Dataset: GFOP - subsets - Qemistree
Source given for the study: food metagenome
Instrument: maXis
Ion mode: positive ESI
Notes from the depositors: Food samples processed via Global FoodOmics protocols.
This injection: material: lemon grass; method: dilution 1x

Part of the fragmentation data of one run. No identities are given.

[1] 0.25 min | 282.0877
strong (>30%): 143.0177 147.0400 155.0184 161.0305 173.0293 183.0513 185.0283 192.0545 203.0402 221.0512
medium (5-30%): 111.0304 123.0290 127.0367 129.0292 131.0198 132.0319 138.0338 144.0318 145.0348 149.0291 156.0426 157.0163 162.0446 167.0185 174.0291 186.0316 191.0403 245.0512

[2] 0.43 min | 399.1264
strong (>30%): 399.1259
medium (5-30%): 136.0748 165.0540 182.0814 203.0548 214.0442 232.0616 381.1179
weak (<5%): 137.0799 147.0441 149.0598 157.0123 167.0686 177.0104 177.0549 193.0468 196.0296 197.0061 217.0541 219.0332 223.0273 225.0369 228.9445

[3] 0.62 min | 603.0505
strong (>30%): 244.9975 263.0076
medium (5-30%): 182.9965 201.0071 219.0179 226.9870 237.0286 264.0115 281.0185 371.0296 415.0190 433.0286
weak (<5%): 157.0169 173.0123 175.0284 186.9926 191.0232 193.0388 205.0033 220.0194 246.0011 248.9922 265.0106 282.0225 357.0143 401.0031 416.0231 434.0319

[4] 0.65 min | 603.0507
strong (>30%): 219.0177 244.9973 263.0078
medium (5-30%): 182.9970 201.0073 226.9874 237.0285 264.0104 281.0184 371.0267 415.0186 433.0296
weak (<5%): 173.0129 175.0272 191.0227 193.0397 205.0033 245.9998 248.9939 401.0037 416.0233 434.0337

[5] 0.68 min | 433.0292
strong (>30%): 147.0450 242.0998 273.0765
medium (5-30%): 111.0044 163.0752 170.1187 170.9743 172.9897 188.9839 189.0563 190.9994 202.9620 216.9772 219.0190 234.9908 243.1200 255.0597 263.0040
weak (<5%): 184.9534 273.0185

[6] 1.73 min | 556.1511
strong (>30%): 273.0767
medium (5-30%): 147.0453 189.0568 274.0800
weak (<5%): 123.0437 163.0729 255.0716 275.0812

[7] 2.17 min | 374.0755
strong (>30%): 163.0396
medium (5-30%): 135.0441 145.0276 164.0434 273.0277
weak (<5%): 117.0331 143.0019 195.0117 215.0542 231.0226 249.0296

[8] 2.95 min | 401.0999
strong (>30%): 131.0488 163.0392
medium (5-30%): 103.0555 131.0024 135.0442 145.0285 148.0511 149.0111 163.0762 164.0415 167.0252 237.0059 255.0162 273.0301 293.0329 311.0438 329.0564 330.0565
weak (<5%): 85.0281 117.0333 132.0493 146.0314 164.0834 165.0478 228.0619 252.9800 274.0320 347.0675

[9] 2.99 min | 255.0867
strong (>30%): 135.0432 163.0389
medium (5-30%): 89.0395 117.0322 145.0283 164.0413
weak (<5%): 118.0337 136.0477 146.0306

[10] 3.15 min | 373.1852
strong (>30%): 373.1855
medium (5-30%): 158.9949 177.0068 305.0921 371.1697
weak (<5%): 149.0128 173.0108 191.0241

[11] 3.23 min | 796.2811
strong (>30%): 209.0820
medium (5-30%): 149.0602 177.0542 181.0861 210.0858 216.0626 796.2781
weak (<5%): 153.0924 191.0710 211.0884 378.1189

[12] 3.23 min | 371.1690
strong (>30%): 105.0329 179.0701 371.1686
medium (5-30%): 106.0364 123.0454 141.0169 197.0814 281.1377
weak (<5%): 58.9626 95.0497 113.0276 137.0587 353.1557

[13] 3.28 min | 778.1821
strong (>30%): 163.0394
medium (5-30%): 164.0424 241.0330 381.0822 398.1100 403.0659

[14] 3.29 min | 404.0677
strong (>30%): 163.0388 241.0326
medium (5-30%): 117.0330 135.0452 145.0288 164.0420 195.0254 242.0339 279.0090 285.0390
weak (<5%): 223.0185 243.0360 402.2101

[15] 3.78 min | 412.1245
strong (>30%): 177.0546
medium (5-30%): 117.0330 135.0482 145.0273 149.0609 163.0407 178.0580 295.0563

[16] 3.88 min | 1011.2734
strong (>30%): 533.1101 549.1024 685.1561 847.2061 848.2097 865.2200 866.2233
medium (5-30%): 247.0612 273.0764 409.1136 413.0887 439.1084 515.0959 531.0915 534.1127 550.1078 551.1221 559.1187 567.1139 568.1213 686.1614 703.1675 763.1897 829.1956 830.1987 849.2198 867.2253 1011.2779

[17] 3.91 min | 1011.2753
strong (>30%): 533.1080 685.1552 847.2085 848.2090 865.2189 866.2210
medium (5-30%): 247.0627 273.0770 413.0876 439.1057 489.0815 505.0795 515.0988 531.0905 534.1149 549.1052 550.1056 551.1223 567.1138 601.1327 686.1619 703.1668 763.1937 803.1804 849.2162 867.2258 993.2507 1011.2771

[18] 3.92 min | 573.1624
strong (>30%): 201.0543 325.1072 355.1184
medium (5-30%): 137.0603 147.0436 161.0597 175.0369 177.0514 179.0707 180.0788 183.0628 189.0550 202.0593 203.0701 213.0554 219.0634 231.0671 265.0876 277.0883 293.0828 294.0880 295.0583 305.0773 306.0826 307.0972 326.1094 337.1108 356.1230

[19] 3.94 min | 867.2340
strong (>30%): 273.0761 413.0911 685.1545 703.1696
medium (5-30%): 129.0544 189.0534 247.0615 274.0792 414.0945 419.1128 431.1005 439.1013 457.1124 515.0934 531.0953 533.1109 549.1030 550.1041 551.1158 567.1146 568.1170 667.1448 668.1465 686.1587 704.1719 705.1760 721.1772 722.1705

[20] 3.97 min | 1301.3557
strong (>30%): 273.0767 419.1188 703.1664
medium (5-30%): 247.0599 274.0804 393.1002 409.0974 413.0870 420.1196 431.0972 435.1300 449.1079 533.1115 545.1456 551.1198 685.1548 686.1559 704.1672 707.1989 721.1741 849.2250 850.2293 853.2538 867.2339 975.2380 1137.2874 1138.2870 1283.3387

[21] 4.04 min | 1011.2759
strong (>30%): 273.0767 413.0870 431.0972 685.1559 686.1584 703.1656 847.2076 848.2104 865.2178 866.2239
medium (5-30%): 247.0597 329.0670 369.0621 414.0913 432.1016 435.1288 439.1038 457.1142 531.0949 533.1088 534.1129 549.1032 601.1369 641.1304 704.1709 803.1800 849.2155 867.2253

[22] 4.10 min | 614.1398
strong (>30%): 329.0667 453.0820 471.0909 599.1348
medium (5-30%): 85.0277 299.0572 301.0715 303.0771 330.0694 333.0360 351.0482 367.0800 379.0422 381.0587 385.0253 395.0764 403.0327 407.0297 413.0890 421.0421 429.0822 431.0290 431.0973 435.0697 454.0857 469.0424 487.0567 497.1052

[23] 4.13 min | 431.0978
strong (>30%): 183.0653
medium (5-30%): 165.0549 184.0685 299.0556 329.0663 369.0609
weak (<5%): 137.0594 141.0543 166.0581 300.0601 313.0717 315.0504 323.0549 330.0700 341.0671 413.0871

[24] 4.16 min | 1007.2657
strong (>30%): 431.0979
medium (5-30%): 183.0655 413.0873 414.0911 432.1015 433.1057 577.1591
weak (<5%): 129.0543 299.0563 369.0626 395.0773 578.1586

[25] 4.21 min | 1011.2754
strong (>30%): 247.0605 271.0607 273.0761 413.0873 431.0975 533.1082 683.1410 685.1541 701.1497 703.1660 847.2071 863.2049 865.2191 866.2215
medium (5-30%): 395.0759 414.0915 429.0825 432.1012 439.1044 549.1030 551.1185 665.1292 686.1573 702.1519 704.1705 845.1947 846.1937 848.2150

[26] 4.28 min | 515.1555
strong (>30%): 177.0559
medium (5-30%): 145.0287 178.0584
weak (<5%): 127.0401 149.0611

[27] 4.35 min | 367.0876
strong (>30%): 145.0283 177.0547
medium (5-30%): 117.0320 146.0322 149.0596 178.0577 201.0051 219.0191 232.0075 237.0283 247.0192 250.0143 265.0376 269.0343 283.0510 287.0444 293.0357 301.0562 311.0463 325.0601 329.0572
weak (<5%): 162.9875 207.0245 229.0008 251.0199 268.0280 275.0291 330.0630

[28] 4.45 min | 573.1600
strong (>30%): 293.0825 307.0960 325.1077 337.1080
medium (5-30%): 137.0598 201.0554 233.0596 265.0857 277.0864 294.0872 297.1120 305.0817 306.0835 308.1008 326.1113 338.1107
weak (<5%): 162.0668 175.0418 202.0596 213.0556 237.0905 266.0898 290.0590 292.0747 309.1120 310.0839 319.0950 327.1134

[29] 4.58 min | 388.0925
strong (>30%): 145.0286 177.0541
medium (5-30%): 89.0395 137.0595 149.0607 178.0565 201.0025 219.0199 243.0170 251.0262 261.0361 269.0418 279.0443 283.0511 287.0486 307.0439 329.0525

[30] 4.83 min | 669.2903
strong (>30%): 622.0284
medium (5-30%): 137.0598 287.0559 311.1310 353.1555 623.0333
weak (<5%): 161.0583 175.0763 183.0673 199.0780 251.1045 279.0951 337.1060 540.0138

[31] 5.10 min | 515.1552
strong (>30%): 177.0558
medium (5-30%): 145.0282 147.0435 178.0577
weak (<5%): 146.0298 176.9950 303.0862

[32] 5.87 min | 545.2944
strong (>30%): 545.2950
medium (5-30%): 461.2000
weak (<5%): 131.0482 133.0627 147.0426 200.1446 276.1772 277.1795 289.1829 290.1844 393.1426 397.2365 407.1535 419.1526 420.1615 433.1698 462.2032 463.2076 475.2090 542.3574

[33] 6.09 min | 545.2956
strong (>30%): 545.2959
medium (5-30%): 221.1196 289.1824 290.1859 475.2125 476.2270
weak (<5%): 322.1769 407.1553 543.2723

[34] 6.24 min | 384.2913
strong (>30%): 384.2903
medium (5-30%): 172.1125 194.1186 200.1457 246.1484 258.1491 284.2383 285.2400 300.1945
weak (<5%): 136.1060 146.1020 157.0999 159.1056 160.1042 216.1735 232.1336 234.1505 291.1005 301.2045

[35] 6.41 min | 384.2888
strong (>30%): 384.2927
medium (5-30%): 146.0972 147.0997 200.1446 214.1608 215.1669 246.1513 258.1499 270.2198 284.2395 300.1931 315.2184 316.2232
weak (<5%): 135.1172 145.0883 204.1085 216.1674 228.1748 231.0777 272.1622 273.1718 285.2393 291.1037

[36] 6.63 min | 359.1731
strong (>30%): 156.0355
medium (5-30%): 95.0840 97.0265 98.9756 112.9883 131.0009 147.0302 149.0132 158.9971 161.0311 165.0433 167.0227 177.0073 191.0399 201.0060 203.0267 217.0364 219.0184 221.0318 227.0254 228.0569 233.0347 237.0294 237.0638 278.1463 293.0570 311.0669 337.2044

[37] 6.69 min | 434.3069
strong (>30%): 432.2915
medium (5-30%): 200.1449 214.1579 284.2392 318.2228 348.2000 363.2177
weak (<5%): 107.0513 131.0473 146.0972 147.1054 215.1655 216.1726 272.1668 285.2394 294.1494 304.2095 319.2279 349.1977 362.2135 364.2271

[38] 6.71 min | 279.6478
strong (>30%): 124.9989 184.0740
medium (5-30%): 86.0971 98.9837 104.1080 112.9929 130.9987 136.9301 139.0325 154.9421 162.9446 165.0075 172.9534 180.9574 181.0291 185.0775 189.0448 190.9614 198.9698 216.9805 222.0773 240.0999

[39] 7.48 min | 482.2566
strong (>30%): 148.9979 337.2745
medium (5-30%): 95.0849 155.0120 183.0413 338.2800
weak (<5%): 81.0698 107.0857 109.1020 121.1020 123.1182 127.0149 133.1011 137.1338 147.1167 201.0525 218.9917 223.0357 257.0099 263.2382 337.2090 339.2791 359.2577

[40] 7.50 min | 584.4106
strong (>30%): 584.4106
medium (5-30%): 420.3620 582.3972
weak (<5%): 123.0452 147.0443 165.0573 282.2227 336.2657 337.2707 350.2827 352.3000 408.2835 418.3470 419.2474 421.3676 422.3756 432.2574 433.2490 446.2681 447.2766 470.3407 472.2625 500.3124 501.3159 558.0128 566.3925

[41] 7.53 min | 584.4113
strong (>30%): 584.4106
medium (5-30%): 420.3647 421.3680 446.2700
weak (<5%): 123.0442 147.0437 165.0554 187.1369 200.1439 214.1606 268.2114 282.2241 312.1955 336.2701 350.2838 351.2917 352.3027 353.3072 418.2383 418.3534 419.2454 432.2550 433.2593 447.2720 470.3426 472.2826 500.3136 582.3951

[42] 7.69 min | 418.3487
strong (>30%): 280.2070 281.2123 418.3508
medium (5-30%): 144.0809 212.1445 213.1517 226.1549 282.2151 349.2703 350.2852 393.2052
weak (<5%): 266.1934

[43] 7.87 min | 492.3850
strong (>30%): 492.3857
medium (5-30%): 340.2286 354.2403 355.2503 408.2954 409.2923 490.3663
weak (<5%): 366.2487 378.3163 406.2767

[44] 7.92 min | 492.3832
strong (>30%): 492.3857
medium (5-30%): 340.2290 354.2467 408.2957
weak (<5%): 326.2111 327.2222 341.2361 355.2470 364.2975 378.3148 409.2875 490.3647

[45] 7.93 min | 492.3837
strong (>30%): 492.3849
medium (5-30%): 340.2304 354.2458 408.2912 409.2933
weak (<5%): 117.0901 270.1508 284.1637 312.1993 326.2109 327.2209 341.2291 355.2511 364.3034 378.3175 422.3054

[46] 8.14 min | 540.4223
strong (>30%): 540.4200
medium (5-30%): 420.3652 456.3223 538.4127
weak (<5%): 121.0651 268.2069 336.2755 352.3025 388.2604 402.2818 421.3723

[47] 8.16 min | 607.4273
strong (>30%): 420.3652 421.3683 607.4265
medium (5-30%): 188.0700 422.3745 479.3803
weak (<5%): 146.0624 189.0748 282.2257 352.3011 478.3779 480.3785 579.2396 604.4592

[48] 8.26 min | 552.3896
strong (>30%): 552.3887
medium (5-30%): 133.0314 414.2542 420.3685 421.3650 422.3051 436.3256

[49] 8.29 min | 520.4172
strong (>30%): 520.4167
medium (5-30%): 382.2757
weak (<5%): 187.1354 200.1433 258.1516 282.2254 283.2297 314.2114 336.2712 337.2728 340.2289 350.2857 351.2946 354.2437 355.2525 356.2574 368.2617 369.2629 383.2761 394.2765 406.3496 408.2923 420.3640 436.3241 437.3274 450.3391 452.3557 518.4033

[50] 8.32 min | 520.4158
strong (>30%): 520.4164
medium (5-30%): 382.2754 436.3236
weak (<5%): 187.1349 214.1609 245.1418 268.2075 282.2241 314.2092 336.2671 337.2751 340.2257 350.2846 351.2896 354.2458 355.2494 368.2609 369.2607 383.2787 394.2762 396.2886 406.3468 408.2923 420.3701 421.3672 437.3308 450.3347 518.4087

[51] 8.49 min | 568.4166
strong (>30%): 568.4171
medium (5-30%): 89.0595 133.0875 282.2819 310.3115 371.2239 416.2596 418.3629 484.3213 566.4020
